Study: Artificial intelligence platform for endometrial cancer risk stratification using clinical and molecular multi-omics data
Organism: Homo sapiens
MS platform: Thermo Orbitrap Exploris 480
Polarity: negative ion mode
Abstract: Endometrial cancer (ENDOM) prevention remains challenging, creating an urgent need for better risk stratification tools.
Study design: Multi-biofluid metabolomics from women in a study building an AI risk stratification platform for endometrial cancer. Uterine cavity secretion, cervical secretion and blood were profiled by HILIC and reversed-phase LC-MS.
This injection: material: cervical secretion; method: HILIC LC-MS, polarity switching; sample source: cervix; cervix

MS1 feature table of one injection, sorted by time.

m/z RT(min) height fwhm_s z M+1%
171.103 3.16 3.6e5 58 - -
825.240 3.16 3.1e5 4 - -
490.331 3.16 2.2e5 11 - -
889.571 3.16 2.1e5 5 - -
172.040 3.16 1.7e5 4 - -
100.934 3.17 6.9e5 38 - -
286.772 3.17 4.9e5 17 - -
121.944 3.17 3.4e5 29 - -
353.233 3.17 3.3e5 9 - -
216.124 3.17 2.6e5 14 - -
288.620 3.17 2.5e5 7 - -
856.808 3.17 2.4e5 19 - -
429.243 3.17 1.8e5 7 - -
94.981 3.18 1.7e6 31 - -
78.919 3.18 9.4e5 35 - -
204.053 3.18 6.5e5 12 - -
227.067 3.18 5.3e5 37 - -
270.798 3.18 4.8e5 16 - -
114.934 3.18 4.6e5 28 - -
266.804 3.18 4.3e5 17 - -
206.082 3.18 3.6e5 11 - -
156.981 3.18 3.0e5 30 - -
220.147 3.18 2.9e5 40 - -
250.058 3.18 2.9e5 11 - -
278.070 3.18 2.7e5 11 - -
592.363 3.18 2.5e5 6 - -
513.356 3.18 2.4e5 21 - -
284.187 3.18 2.3e5 14 - -
178.037 3.18 1.9e5 7 - -
179.013 3.18 1.8e5 8 - -
259.119 3.18 1.6e5 7 - -
281.176 3.18 1.5e5 6 - -
119.947 3.19 9.8e5 31 - -
117.929 3.19 9.5e5 31 - -
80.917 3.19 9.3e5 35 - -
268.801 3.19 7.9e5 17 - -
144.046 3.19 7.8e5 8 - -
96.960 3.19 5.4e5 36 - -
300.749 3.19 4.3e5 17 - -
180.034 3.19 3.4e5 6 - -
298.752 3.19 2.4e5 15 - -
605.358 3.19 2.3e5 4 - -
188.056 3.19 2.3e5 11 - -
178.026 3.19 2.0e5 13 - -
388.065 3.19 2.0e5 27 - -
212.839 3.19 1.9e5 10 - -
225.052 3.19 1.7e5 11 - -
210.044 3.19 1.6e5 3 - -
206.024 3.20 1.2e6 7 - -
188.035 3.20 1.0e6 7 - -
95.976 3.20 3.0e5 29 - -
154.977 3.20 2.4e5 8 - -
295.112 3.20 2.1e5 3 - -
205.036 3.20 2.0e5 11 - -
556.306 3.21 2.4e6 11 1 33
114.031 3.21 2.2e6 8 - -
256.236 3.21 1.4e6 52 - -
240.124 3.21 8.0e5 10 - -
273.007 3.21 7.3e5 8 - -
205.029 3.21 3.9e5 31 - -
315.175 3.21 3.4e5 5 - -
614.265 3.21 2.9e5 9 - -
534.320 3.21 2.6e5 3 - -
189.113 3.21 2.5e5 11 - -
608.357 3.21 2.2e5 4 - -
159.030 3.21 1.9e5 12 - -
103.044 3.21 1.9e5 9 - -
385.140 3.21 1.9e5 8 - -
174.041 3.21 1.7e5 7 - -
196.134 3.21 1.7e5 7 - -
390.081 3.21 1.5e5 13 - -
237.055 3.21 1.5e5 3 - -
136.040 3.21 1.4e5 4 - -
87.009 3.22 2.2e6 33 - -
561.380 3.22 7.5e5 5 1 35
261.055 3.22 7.4e5 34 - -
239.034 3.22 5.4e5 7 - -
255.135 3.22 5.3e5 9 - -
140.010 3.22 3.1e5 9 - -
216.992 3.22 3.0e5 7 - -
251.079 3.22 2.8e5 8 - -
427.227 3.22 2.7e5 5 - -
377.206 3.22 2.6e5 8 - -
208.845 3.22 2.5e5 17 - -
161.036 3.22 2.4e5 18 - -
470.269 3.22 1.9e5 13 - -
495.273 3.22 1.8e5 5 - -
139.015 3.22 1.5e5 14 - -
97.004 3.23 2.1e6 8 - -
552.273 3.23 1.9e6 5 1 35
554.288 3.23 6.5e5 5 - -
220.065 3.23 4.7e5 7 - -
162.996 3.23 2.3e5 8 - -
112.999 3.23 2.3e5 52 - -
158.034 3.23 2.2e5 6 - -
328.034 3.23 2.1e5 24 - -
185.963 3.23 2.0e5 9 - -
522.273 3.23 1.8e5 10 - -
771.815 3.23 1.5e5 5 - -
229.999 3.23 1.4e5 5 - -
214.995 3.24 9.0e5 7 - -
261.134 3.24 6.7e5 8 - -
160.999 3.24 6.3e5 11 - -
586.232 3.24 5.6e5 6 1 34
155.983 3.24 5.2e5 27 - -
530.287 3.24 4.3e5 5 - -
303.233 3.24 4.0e5 6 - -
224.054 3.24 3.9e5 10 - -
263.140 3.24 3.8e5 6 - -
256.119 3.24 3.6e5 13 - -
283.066 3.24 3.0e5 5 - -
278.051 3.24 2.9e5 5 - -
337.063 3.24 2.7e5 5 - -
567.286 3.24 2.6e5 13 - -
532.303 3.24 2.4e5 7 - -
130.015 3.24 2.2e5 31 - -
285.989 3.24 2.1e5 29 - -
172.098 3.24 2.0e5 11 - -
272.954 3.24 1.8e5 5 - -
256.059 3.24 1.6e5 12 - -
257.096 3.24 1.5e5 3 - -
201.113 3.26 5.1e5 9 - -
135.045 3.26 3.8e5 11 - -
229.069 3.26 3.1e5 6 - -
100.040 3.26 3.1e5 23 - -
239.041 3.26 3.0e5 8 - -
610.231 3.26 2.6e5 4 - -
130.051 3.26 2.2e5 17 - -
570.172 3.26 1.9e5 7 - -
331.079 3.26 1.5e5 8 - -
564.249 3.27 5.1e5 5 - -
641.173 3.27 3.9e5 11 - -
163.040 3.27 3.8e5 9 - -
157.062 3.27 3.1e5 11 - -
327.229 3.27 2.6e5 9 - -
241.006 3.27 2.3e5 5 - -
566.244 3.27 1.6e5 3 - -
533.092 3.27 1.6e5 11 - -
244.155 3.27 1.5e5 9 - -
185.118 3.27 1.4e5 5 - -
258.056 3.28 8.9e5 35 - -
166.994 3.28 8.6e5 41 - -
185.043 3.28 7.6e5 10 - -
99.009 3.28 5.4e5 21 - -
309.207 3.28 5.4e5 13 - -
196.999 3.28 5.4e5 7 - -
386.212 3.28 3.9e5 8 - -
78.959 3.28 2.6e5 36 - -
193.002 3.28 2.5e5 17 - -
149.987 3.28 2.0e5 6 - -
167.035 3.28 1.8e5 5 - -
248.960 3.28 1.7e5 7 - -
807.503 3.28 1.7e5 10 - -
415.245 3.28 1.6e5 5 - -
257.239 3.28 1.6e5 15 - -
126.003 3.28 1.5e5 7 - -
129.019 3.29 1.5e6 11 - -
605.167 3.29 9.5e5 5 1 35
239.009 3.29 4.8e5 8 - -
85.030 3.29 4.7e5 17 - -
266.007 3.29 2.3e5 5 - -
197.093 3.29 2.2e5 25 - -
263.032 3.29 2.2e5 5 - -
263.053 3.29 2.0e5 8 - -
254.961 3.29 1.9e5 5 - -
198.114 3.29 1.9e5 12 - -
504.274 3.30 2.0e6 5 1 25
281.249 3.30 2.0e6 43 1 21
570.285 3.30 2.8e5 22 - -
562.232 3.30 2.4e5 4 - -
203.033 3.30 2.2e5 11 - -
182.027 3.30 1.9e5 5 - -
385.047 3.30 1.7e5 3 - -
156.067 3.30 1.6e5 7 - -
526.258 3.30 1.6e5 3 - -
335.028 3.30 1.4e5 3 - -
238.988 3.31 1.1e6 7 - -
449.255 3.31 7.8e5 6 - -
164.058 3.31 7.5e5 8 - -
853.834 3.31 5.6e5 20 - -
240.985 3.31 4.2e5 6 - -
188.969 3.31 3.6e5 7 - -
532.236 3.31 3.1e5 5 - -
235.082 3.31 2.6e5 10 - -
211.109 3.31 2.6e5 35 - -
162.042 3.31 1.9e5 8 - -
208.083 3.31 1.7e5 7 - -
217.098 3.31 1.5e5 8 - -
254.623 3.32 2.4e6 5 2 35
510.253 3.32 1.9e6 5 1 24
131.010 3.32 6.9e5 7 - -
326.198 3.32 6.3e5 32 - -
183.078 3.32 2.4e5 34 - -
215.987 3.32 2.3e5 6 - -
203.129 3.32 2.2e5 9 - -
241.217 3.32 2.1e5 49 - -
270.109 3.32 1.5e5 13 - -
495.273 3.32 1.5e5 4 - -
115.004 3.33 2.2e6 13 - -
117.019 3.33 6.8e5 16 - -
126.996 3.33 2.1e5 51 - -
153.067 3.34 2.9e6 7 1 10
685.529 3.34 1.1e6 4 - -
687.544 3.34 9.0e5 4 1 42
759.566 3.34 6.5e5 3 - -
761.581 3.34 6.3e5 4 1 35
329.123 3.34 4.1e5 4 - -
213.023 3.34 3.3e5 7 - -
113.036 3.34 3.3e5 51 - -
735.521 3.34 3.1e5 3 - -
227.000 3.34 2.0e5 7 - -
216.041 3.34 1.9e5 8 - -
212.129 3.36 1.9e6 8 - -
235.070 3.36 1.6e6 7 1 12
224.068 3.36 1.1e6 45 - -
211.026 3.36 1.1e6 7 - -
274.081 3.36 4.9e5 7 - -
159.086 3.36 3.3e5 7 - -
127.051 3.36 2.6e5 48 - -
145.051 3.36 2.4e5 11 - -
251.044 3.36 2.3e5 7 - -
450.258 3.36 2.2e5 5 - -
238.045 3.36 2.0e5 5 - -
305.055 3.36 1.9e5 7 - -
126.020 3.36 1.8e5 23 - -
157.980 3.36 1.7e5 25 - -
385.235 3.36 1.6e5 7 - -
215.093 3.36 1.5e5 5 - -
294.180 3.36 1.5e5 9 - -
180.028 3.37 6.1e5 27 - -
869.554 3.37 2.5e5 5 - -
869.675 3.37 2.1e5 5 - -
253.047 3.37 1.9e5 10 - -
558.335 3.38 6.6e5 10 1 30
180.078 3.38 4.4e5 43 - -
288.620 3.38 3.3e5 7 - -
659.514 3.38 2.6e5 3 - -
283.051 3.38 2.5e5 22 - -
854.838 3.38 1.5e5 9 - -
173.046 3.39 7.7e5 7 - -
243.171 3.39 6.6e5 11 - -
109.041 3.39 5.4e5 46 - -
99.009 3.39 4.8e5 15 - -
134.061 3.39 4.3e5 9 - -
141.980 3.39 4.0e5 7 - -
236.010 3.39 3.1e5 7 - -
361.236 3.39 2.5e5 27 - -
213.133 3.39 2.4e5 7 - -
855.833 3.39 2.3e5 21 - -
260.054 3.39 2.1e5 5 - -
795.638 3.39 1.9e5 5 - -
578.302 3.39 1.6e5 5 - -
485.092 3.39 1.5e5 22 - -
101.024 3.40 1.9e6 6 - -
910.552 3.40 6.7e5 5 - -
943.508 3.40 5.6e5 4 1 44
773.833 3.40 3.0e5 19 - -
224.962 3.40 2.8e5 7 - -
235.051 3.40 2.6e5 5 - -
165.077 3.40 2.0e5 11 - -
95.935 3.40 1.9e5 7 - -
139.113 3.40 1.6e5 5 - -
111.020 3.41 1.7e6 31 - -
204.034 3.41 8.3e5 6 1 18
811.805 3.41 6.6e5 23 - -
231.077 3.41 5.8e5 10 - -
98.396 3.41 5.6e5 5 - -
222.111 3.41 3.7e5 7 - -
286.050 3.41 2.4e5 23 - -
281.997 3.41 2.2e5 7 - -
388.188 3.41 2.2e5 6 - -
968.556 3.41 1.9e5 3 - -
451.249 3.41 1.9e5 9 - -
277.217 3.41 1.8e5 10 - -
258.088 3.41 1.8e5 6 - -
183.103 3.41 1.8e5 7 - -
232.925 3.41 1.7e5 15 - -
327.201 3.41 1.7e5 15 - -
896.812 3.41 1.7e5 6 - -
494.242 3.41 1.6e5 8 - -
176.039 3.42 2.6e6 7 - -
180.034 3.42 2.4e6 7 - -
605.166 3.42 1.8e6 5 1 40
809.808 3.42 1.8e6 24 - -
881.518 3.42 1.7e6 5 1 48
266.024 3.42 1.1e6 7 - -
246.044 3.42 9.7e5 8 1 16
293.043 3.42 4.1e5 7 - -
325.213 3.42 3.9e5 21 - -
713.560 3.42 3.9e5 5 - -
290.068 3.42 3.6e5 8 - -
982.903 3.42 3.5e5 5 - -
289.141 3.42 3.2e5 11 - -
166.984 3.42 2.7e5 37 - -
871.533 3.42 2.5e5 3 - -
833.852 3.42 2.4e5 19 - -
914.584 3.42 2.3e5 5 - -
341.124 3.42 1.8e5 5 - -
282.132 3.42 1.5e5 5 - -
257.043 3.42 1.4e5 9 - -
188.093 3.43 1.0e6 7 - -
279.102 3.43 3.9e5 6 - -
268.020 3.43 3.9e5 7 - -
143.071 3.43 3.0e5 16 - -
787.597 3.43 2.5e5 5 - -
261.128 3.43 2.4e5 8 - -
97.041 3.43 2.3e5 40 - -
106.041 3.43 1.7e5 32 - -
94.030 3.43 1.7e5 12 - -
92.928 3.44 1.7e6 6 - -
227.202 3.44 5.4e5 47 - -
302.079 3.44 4.2e5 5 - -
337.236 3.44 3.7e5 28 - -
627.149 3.44 2.8e5 4 - -
386.212 3.44 2.1e5 3 - -
152.035 3.44 1.9e5 12 - -
119.017 3.46 7.1e5 32 - -
255.631 3.46 5.5e5 5 2 32
86.025 3.46 5.2e5 39 - -
310.116 3.46 3.8e5 6 - -
737.537 3.46 3.8e5 5 - -
512.269 3.46 3.2e5 5 - -
154.947 3.46 3.1e5 18 - -
244.119 3.46 2.5e5 7 - -
196.994 3.46 2.4e5 13 - -
181.037 3.46 2.0e5 7 - -
486.265 3.46 1.7e5 17 - -
95.281 3.46 1.4e5 3 - -
915.475 3.46 1.4e5 3 - -
685.529 3.47 2.3e6 5 1 44
761.580 3.47 1.6e6 5 1 42
80.965 3.47 1.2e6 6 - -
472.285 3.47 8.0e5 8 1 21
836.826 3.47 7.8e5 16 1 26
172.098 3.47 5.2e5 7 - -
377.041 3.47 4.8e5 7 - -
546.393 3.47 4.3e5 7 - -
735.521 3.47 4.2e5 5 1 66
964.893 3.47 3.4e5 7 - -
76.970 3.47 3.1e5 29 - -
219.039 3.47 2.7e5 29 - -
297.051 3.47 1.9e5 7 - -
257.239 3.47 1.5e5 23 - -
687.544 3.48 2.1e6 5 1 43
231.992 3.48 1.5e6 7 - -
261.074 3.48 1.2e6 8 - -
156.991 3.48 1.0e6 42 - -
172.958 3.48 6.4e5 17 - -
217.085 3.48 3.2e5 9 - -
554.304 3.48 3.1e5 6 - -
99.020 3.48 2.7e5 56 - -
221.067 3.48 2.1e5 32 - -
638.475 3.48 1.9e5 23 - -
195.103 3.49 2.3e6 11 1 12
759.565 3.49 1.7e6 5 1 44
354.203 3.49 6.5e5 5 - -
146.966 3.49 5.3e5 19 - -
659.513 3.49 5.0e5 5 1 42
544.377 3.49 3.9e5 3 - -
277.048 3.49 3.6e5 9 - -
166.014 3.49 2.3e5 45 - -
738.540 3.49 1.7e5 3 - -
764.557 3.49 1.6e5 5 - -
530.302 3.50 1.3e6 11 - -
341.208 3.50 8.0e5 11 1 19
532.299 3.50 4.4e5 5 - -
733.549 3.50 3.3e5 4 - -
880.853 3.50 2.0e5 16 - -
335.007 3.50 1.9e5 5 - -
171.041 3.50 1.7e5 19 - -
627.409 3.51 2.3e6 7 1 36
564.413 3.51 9.7e5 7 1 30
72.009 3.51 5.5e5 53 - -
95.025 3.51 5.4e5 50 - -
569.302 3.51 3.7e5 10 - -
84.046 3.51 2.5e5 17 - -
683.911 3.51 2.3e5 11 - -
140.035 3.51 2.2e5 7 - -
854.497 3.51 1.7e5 6 - -
259.040 3.51 1.5e5 8 - -
141.924 3.51 1.5e5 9 - -
814.558 3.51 1.4e5 5 - -
646.338 3.51 1.4e5 5 - -
909.550 3.52 3.0e6 5 1 54
911.563 3.52 1.7e6 6 1 49
98.396 3.52 1.5e6 5 - -
115.040 3.52 1.1e6 3 - -
943.506 3.52 7.8e5 5 1 46
967.553 3.52 7.7e5 5 1 50
98.507 3.52 6.6e5 5 - -
860.610 3.52 6.6e5 5 1 57
869.555 3.52 6.4e5 5 1 54
793.795 3.52 6.1e5 104 1 26
747.496 3.52 6.1e5 5 1 39
492.346 3.52 5.9e5 7 - -
624.434 3.52 5.0e5 8 1 40
114.020 3.52 5.0e5 58 - -
518.362 3.52 4.5e5 6 - -
810.811 3.52 4.1e5 24 - -
907.534 3.52 4.0e5 4 1 54
